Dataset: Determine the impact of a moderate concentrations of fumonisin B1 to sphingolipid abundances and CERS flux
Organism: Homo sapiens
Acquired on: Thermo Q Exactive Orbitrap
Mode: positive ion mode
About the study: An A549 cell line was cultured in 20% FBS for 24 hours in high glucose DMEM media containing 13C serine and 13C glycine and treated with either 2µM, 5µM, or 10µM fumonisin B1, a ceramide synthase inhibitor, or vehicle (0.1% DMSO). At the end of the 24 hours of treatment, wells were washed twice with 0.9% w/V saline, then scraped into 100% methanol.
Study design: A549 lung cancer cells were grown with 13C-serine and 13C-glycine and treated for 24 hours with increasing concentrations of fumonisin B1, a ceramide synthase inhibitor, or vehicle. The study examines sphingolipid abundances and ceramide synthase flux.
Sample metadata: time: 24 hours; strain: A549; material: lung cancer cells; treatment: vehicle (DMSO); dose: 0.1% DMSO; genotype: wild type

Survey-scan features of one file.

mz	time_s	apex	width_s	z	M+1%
918.850	791	2.4e5	52	-	-
941.837	791	1.9e5	23	-	-
828.706	791	1.7e5	3	-	-
895.774	791	1.5e5	23	-	-
822.600	792	4.6e5	9	1	55
738.735	792	2.3e5	8	1	59
628.603	792	1.4e6	6	1	54
811.668	792	9.7e5	5	1	44
668.596	792	5.2e5	5	1	47
645.546	792	2.3e5	7	-	-
311.258	792	1.6e5	9	-	-
864.646	793	1.8e6	8	1	52
646.614	793	1.0e6	5	1	47
659.598	793	4.6e5	10	-	-
881.683	793	2.0e5	9	-	-
887.790	793	1.8e5	27	-	-
804.589	794	5.5e5	7	1	50
788.654	794	3.9e5	9	-	-
782.285	794	1.7e5	13	-	-
880.680	795	3.3e5	9	-	-
839.688	795	1.1e6	5	1	36
830.665	795	1.7e5	3	-	-
881.624	795	1.7e5	8	-	-
625.520	795	1.7e5	14	-	-
855.684	796	1.5e6	8	1	39
826.624	796	1.3e6	5	1	43
824.619	796	1.0e6	5	1	66
686.572	796	2.7e5	6	1	50
683.598	796	2.5e5	6	-	-
846.599	796	1.6e5	4	1	68
823.667	797	1.8e6	8	1	58
622.604	797	4.8e5	5	1	47
640.614	797	2.2e5	5	-	-
332.321	797	2.0e6	5	1	23
998.819	797	1.7e6	18	-	-
676.533	797	1.2e6	5	1	37
854.683	797	9.9e5	9	-	-
886.787	797	3.6e5	27	-	-
644.562	797	2.9e5	3	-	-
649.519	797	2.0e5	18	-	-
931.853	797	1.9e5	30	-	-
399.251	797	1.9e5	37	-	-
393.195	797	1.8e5	18	-	-
654.598	798	9.9e5	5	-	-
1298.129	798	4.6e5	4	1	112
1490.253	798	3.7e5	3	1	72
659.553	798	3.5e5	5	-	-
637.571	798	3.3e5	5	-	-
960.803	798	2.3e5	14	1	57
618.619	798	2.2e5	6	-	-
1281.098	798	1.9e5	3	-	-
601.520	798	1.5e5	20	-	-
632.625	798	9.7e5	5	1	38
630.620	798	8.0e5	5	1	57
842.709	798	3.0e5	3	-	-
1488.246	798	2.5e5	5	1	94
619.561	798	2.4e5	5	-	-
666.641	799	6.0e5	5	1	54
1680.370	799	5.8e5	5	1	104
866.648	799	4.2e5	6	1	55
619.622	799	2.8e5	4	-	-
1678.362	799	2.6e5	4	1	109
1656.379	799	2.5e5	3	1	116
957.790	799	1.8e5	24	-	-
784.624	799	3.7e5	5	1	62
954.840	799	3.4e5	22	-	-
621.546	799	1.9e5	7	-	-
804.649	799	1.8e5	16	-	-
895.716	799	1.8e5	21	-	-
1237.341	800	3.0e5	4	-	-
732.591	800	2.9e5	6	1	63
741.711	800	2.7e5	6	1	55
910.636	800	2.2e5	7	1	73
976.825	800	1.9e5	28	-	-
643.528	800	1.8e6	8	1	40
852.640	800	1.3e6	6	1	53
850.634	800	1.1e6	7	1	77
999.822	800	1.1e6	19	1	41
953.758	800	8.9e5	25	1	65
709.614	800	2.2e5	6	1	54
952.834	801	1.5e6	24	1	64
969.733	801	3.5e5	25	1	60
659.502	801	2.7e5	6	-	-
874.621	801	2.3e5	5	-	-
689.591	801	2.1e5	4	-	-
1003.774	801	2.0e5	17	1	70
872.615	801	1.9e5	6	-	-
873.268	801	1.7e5	4	-	-
690.500	801	1.6e5	29	-	-
849.683	801	6.1e5	8	-	-
736.755	801	2.9e5	6	1	71
859.718	801	2.8e5	8	-	-
809.626	801	2.1e5	8	-	-
662.573	802	1.4e6	5	1	52
854.709	802	5.3e5	5	1	55
836.697	802	2.8e5	4	1	67
671.562	802	1.7e5	11	-	-
826.672	802	7.5e5	13	1	42
645.546	802	4.4e5	5	1	48
828.641	802	3.5e5	13	1	53
972.803	803	7.3e5	17	1	72
870.687	803	7.2e5	13	-	-
667.528	803	5.9e5	6	1	59
876.690	803	3.9e5	8	1	58
616.603	803	3.9e5	6	1	55
914.663	803	3.5e5	7	1	69
942.696	803	1.9e5	25	-	-
906.698	803	1.8e5	10	-	-
1443.405	803	4.9e5	5	1	115
565.520	803	4.1e5	6	1	39
955.765	803	2.4e5	27	-	-
734.607	803	1.5e5	4	-	-
1442.405	804	3.2e5	5	-	-
605.512	804	2.4e5	7	-	-
890.662	804	5.5e5	13	-	-
600.557	804	3.3e5	6	1	41
905.697	804	2.7e5	9	-	-
1268.209	805	2.7e5	10	-	-
830.666	805	7.3e5	12	1	57
871.690	805	1.8e5	10	-	-
838.670	806	1.8e5	6	-	-
891.665	806	3.6e5	11	-	-
647.575	807	1.8e6	12	1	46
780.589	807	7.3e5	7	1	44
686.606	807	4.5e5	5	1	54
802.571	807	2.3e5	7	1	44
570.542	807	2.2e5	14	-	-
798.637	807	1.8e5	10	-	-
862.732	808	6.1e5	18	1	63
310.311	808	3.3e5	7	-	-
1466.389	808	2.0e5	8	-	-
646.614	808	1.2e6	6	1	52
664.625	808	6.4e5	6	1	50
730.650	808	4.8e5	14	-	-
616.584	808	4.2e5	7	1	58
1267.205	808	2.5e5	10	-	-
1665.572	808	1.9e5	9	1	77
693.543	808	1.9e5	12	-	-
1273.163	808	1.7e5	8	-	-
792.782	808	1.6e5	7	-	-
642.619	809	1.9e6	15	1	46
776.654	809	9.0e5	8	1	50
966.756	809	5.3e5	11	1	76
1418.373	809	2.4e5	5	-	-
1417.369	809	1.7e5	4	-	-
918.696	809	1.3e6	9	1	61
940.678	809	2.5e5	7	-	-
734.739	809	2.1e5	8	1	46
871.813	809	1.8e5	13	-	-
615.581	810	1.1e6	7	-	-
569.539	810	8.9e5	16	-	-
556.535	810	8.3e5	14	1	35
692.656	810	2.0e5	5	-	-
824.772	810	1.7e5	13	-	-
808.659	810	1.7e5	5	-	-
800.654	811	1.3e6	8	1	48
634.641	811	1.1e6	5	1	42
840.797	811	1.0e6	14	-	-
852.660	811	2.1e5	3	-	-
717.713	811	2.0e5	11	1	56
822.636	811	1.8e5	10	-	-
632.634	811	9.0e5	5	1	49
772.275	811	6.3e5	5	1	68
731.653	811	2.8e5	15	-	-
815.639	811	2.7e5	5	-	-
877.796	811	2.6e5	46	-	-
1261.146	811	2.5e5	5	1	94
652.652	811	1.8e5	5	-	-
845.815	811	1.7e5	14	-	-
1250.130	812	1.4e6	4	1	69
652.533	812	1.2e6	6	1	49
614.577	812	9.4e5	5	-	-
626.573	812	6.4e5	6	1	43
1245.175	812	5.8e5	4	1	93
1503.410	812	4.4e5	14	1	55
1460.328	812	3.9e5	5	1	103
1450.257	812	3.2e5	3	-	-
1609.510	812	2.4e5	7	1	103
1256.190	812	2.1e5	4	1	82
694.518	812	1.7e5	4	-	-
792.569	812	1.5e5	45	-	-
856.680	812	1.2e6	8	1	61
630.598	812	1.2e6	5	-	-
500.473	812	8.9e5	9	1	31
595.561	812	8.2e5	5	-	-
635.553	812	5.2e5	5	-	-
1455.374	812	4.6e5	5	1	93
1399.311	812	3.3e5	5	1	108
629.552	812	2.5e5	23	-	-
644.626	812	2.5e5	15	-	-
331.314	812	2.1e5	4	-	-
954.792	812	1.5e5	8	-	-
1448.251	812	1.5e5	3	1	87
646.582	813	1.9e6	5	1	45
805.708	813	9.7e5	6	-	-
784.734	813	8.4e5	9	-	-
1498.412	813	7.5e5	14	1	136
1404.266	813	4.9e5	5	1	79
1300.146	813	4.9e5	4	1	79
680.613	813	4.7e5	5	-	-
760.623	813	4.1e5	6	1	47
792.703	813	4.1e5	9	1	40
343.315	813	2.9e5	4	-	-
663.587	813	2.6e5	3	-	-
807.714	813	1.6e5	3	-	-
394.337	813	8.4e5	5	1	20
702.549	813	7.0e5	5	1	45
591.535	813	5.4e5	7	1	54
1025.838	813	5.1e5	17	-	-
893.743	813	3.5e5	29	-	-
807.673	813	3.0e5	11	-	-
685.568	813	2.1e5	4	-	-
1008.895	813	1.6e5	75	-	-
668.656	813	1.6e5	4	-	-
784.623	814	7.4e5	9	1	59
838.714	814	3.6e5	3	-	-
860.695	814	2.1e5	5	1	74
822.709	814	2.1e5	4	-	-
645.655	814	1.8e5	6	-	-
878.661	814	1.8e5	12	-	-
690.500	814	1.6e5	17	-	-
647.670	814	6.7e5	6	1	53
803.700	814	6.6e5	5	1	72
840.720	814	4.5e5	5	-	-
862.703	814	2.8e5	5	-	-
944.711	814	2.1e5	16	-	-
864.687	814	1.6e5	8	-	-
791.698	815	1.4e6	9	-	-
664.697	815	5.4e5	5	1	54
824.651	815	5.0e5	7	1	43
916.678	815	3.9e5	10	1	46
806.711	815	3.9e5	7	-	-
874.669	815	2.9e5	5	1	68
1451.258	815	2.0e5	7	1	97
813.770	815	1.5e5	7	-	-
806.670	815	6.1e5	9	-	-
806.605	815	2.5e5	9	-	-
684.650	815	2.3e5	5	-	-
1632.401	816	4.6e5	5	-	-
896.645	816	4.4e5	7	-	-
899.645	816	2.2e5	9	-	-
898.651	816	2.0e5	11	-	-
957.868	816	1.8e5	25	-	-
845.711	816	4.1e5	7	1	70
839.187	816	3.6e5	6	-	-
838.632	816	1.5e5	3	-	-
636.620	817	4.4e5	6	1	46
838.184	817	2.4e5	6	-	-
1630.393	817	2.3e5	3	1	100
652.624	817	2.3e5	7	1	60
1235.543	817	2.1e5	4	1	76
831.722	817	2.0e5	8	-	-
1245.532	817	1.7e5	3	2	135
853.657	817	7.8e5	7	1	77
1633.404	817	3.6e5	6	1	97
714.604	817	3.3e5	8	1	53
635.617	817	2.5e5	7	-	-
866.696	817	2.1e5	6	-	-
1655.385	817	1.7e5	4	-	-
780.615	817	1.6e5	3	-	-
808.623	818	7.4e5	6	-	-
895.641	818	6.4e5	10	-	-
654.630	818	2.7e5	4	-	-
923.664	818	2.3e5	14	-	-
662.645	819	2.0e5	6	-	-
391.284	819	1.6e5	42	-	-
606.610	819	1.7e6	5	1	43
604.603	819	1.5e6	6	1	57
624.620	819	8.8e5	5	1	38
824.697	819	6.5e5	6	1	55
897.649	819	4.7e5	11	-	-
644.595	819	4.2e5	6	1	55
628.552	819	3.8e5	7	-	-
922.661	819	2.5e5	14	-	-
669.543	819	1.8e5	15	-	-
622.614	820	7.7e5	6	-	-
623.617	820	5.0e5	6	-	-
809.626	820	3.9e5	6	-	-
850.774	820	1.8e5	8	-	-
362.217	820	1.6e5	38	-	-
537.525	820	1.3e6	5	1	33
924.668	820	2.7e5	8	-	-
778.609	820	1.9e5	6	-	-
572.562	820	1.9e5	5	-	-
863.698	821	1.3e6	8	1	50
818.666	821	1.3e6	8	1	58
555.535	821	1.1e6	4	-	-
577.518	821	9.1e5	6	1	35
1024.834	821	6.1e5	20	-	-
377.399	821	5.8e5	15	-	-
882.696	821	3.6e5	15	1	62
780.709	821	1.7e5	20	-	-
719.654	821	6.7e5	15	-	-
828.684	821	6.5e5	11	1	47
876.685	821	5.0e5	8	1	54
1493.352	821	3.2e5	4	1	89
1060.640	821	2.6e5	5	1	72
1445.362	821	2.2e5	5	1	90
834.638	821	1.6e5	13	-	-
619.616	822	8.0e5	11	1	41
624.571	822	4.7e5	10	1	56
607.652	822	3.4e5	6	-	-
723.606	822	3.4e5	13	-	-
1512.426	822	3.4e5	5	1	80
1026.840	822	2.4e5	17	-	-
652.588	822	2.4e5	6	-	-
618.646	822	2.1e5	5	-	-
1492.350	822	2.0e5	5	-	-
747.611	822	1.8e5	9	-	-
1479.443	822	1.7e5	3	-	-
1332.322	822	1.7e6	4	1	95
676.649	822	1.1e6	5	-	-
693.629	822	1.0e6	5	1	47
1310.341	822	9.1e5	4	1	100
866.709	822	5.0e5	8	1	31
892.740	822	4.7e5	29	-	-
1331.318	822	2.7e5	4	-	-
838.777	822	2.7e5	21	-	-
840.647	822	2.4e5	12	-	-
492.427	822	1.7e5	189	-	-
720.657	823	2.0e5	18	-	-
812.700	823	1.9e5	7	-	-
1303.296	823	1.7e5	3	1	121
1327.285	823	5.3e5	5	1	67
847.677	823	2.2e5	13	-	-
614.615	824	3.9e5	4	1	35
1325.278	824	3.6e5	4	1	102
911.790	824	2.3e5	16	-	-
688.593	824	2.2e5	6	-	-
836.771	824	1.4e6	25	1	61
1305.303	824	2.9e5	4	1	68
679.432	824	2.0e5	5	1	52
613.612	824	1.7e5	6	-	-
670.612	825	1.8e6	6	1	60
718.650	825	1.3e6	17	-	-
1274.195	825	4.1e5	4	1	79
906.696	825	3.1e5	6	-	-
536.166	825	1.7e5	39	-	-
620.531	825	1.4e6	6	1	21
537.573	825	8.8e5	5	-	-
661.614	825	4.6e5	14	1	39
612.609	825	2.2e5	6	-	-
802.634	826	1.5e6	8	1	54
858.761	826	4.2e5	20	1	32
824.615	826	3.3e5	7	1	56
1029.869	826	2.8e5	34	-	-
1216.069	826	1.6e5	4	1	97
341.305	826	1.4e6	6	1	24
313.274	826	1.0e6	6	1	22
597.546	826	1.7e5	4	-	-
880.745	827	4.1e5	42	-	-
910.788	827	3.7e5	15	-	-
773.701	827	3.4e5	24	-	-
635.502	827	3.2e5	6	1	48
538.576	827	2.8e5	6	-	-
740.620	827	2.1e5	7	1	49
857.758	827	6.3e5	20	-	-
1028.866	827	3.5e5	38	-	-
724.609	827	1.7e5	18	-	-
563.541	828	5.2e5	7	-	-
826.622	828	3.0e5	14	1	44
852.685	828	1.4e6	8	1	55
866.662	828	1.1e6	11	1	47
874.669	828	2.2e5	9	1	51
572.562	828	1.9e5	5	-	-
772.698	829	5.7e5	19	-	-
810.639	829	2.6e5	10	1	70
598.578	829	2.6e5	6	-	-
780.627	829	1.7e5	5	1	55
470.436	829	1.5e5	5	-	-
879.742	830	6.2e5	56	-	-
1362.946	830	3.8e5	7	1	77
581.551	830	3.7e5	7	1	45
1516.424	830	3.4e5	5	1	105
564.544	830	2.4e5	6	-	-
690.604	830	2.3e5	14	-	-
1367.902	830	1.8e5	7	-	-
828.649	830	1.3e6	7	1	61
687.629	830	3.3e5	8	1	57
777.654	830	1.5e5	19	-	-
850.632	831	3.1e5	8	1	63
606.619	831	1.7e5	5	-	-
669.544	832	1.5e5	5	-	-
850.703	832	2.4e5	5	-	-
806.647	832	1.9e5	15	-	-
828.721	833	3.3e5	5	-	-
943.760	833	2.5e5	11	1	42
826.715	833	2.5e5	5	1	55
367.321	833	2.4e5	7	-	-
848.696	833	1.9e5	6	1	69
887.791	833	1.7e5	30	-	-
822.675	833	1.2e6	8	1	61
942.757	834	3.4e5	14	-	-
892.678	835	1.3e6	10	1	60
339.290	835	6.7e5	7	1	24
626.637	835	2.7e5	6	1	52
1000.826	835	2.2e5	16	-	-
674.646	835	2.1e5	6	1	60
624.630	835	2.1e5	7	1	56
623.562	836	1.7e5	6	-	-
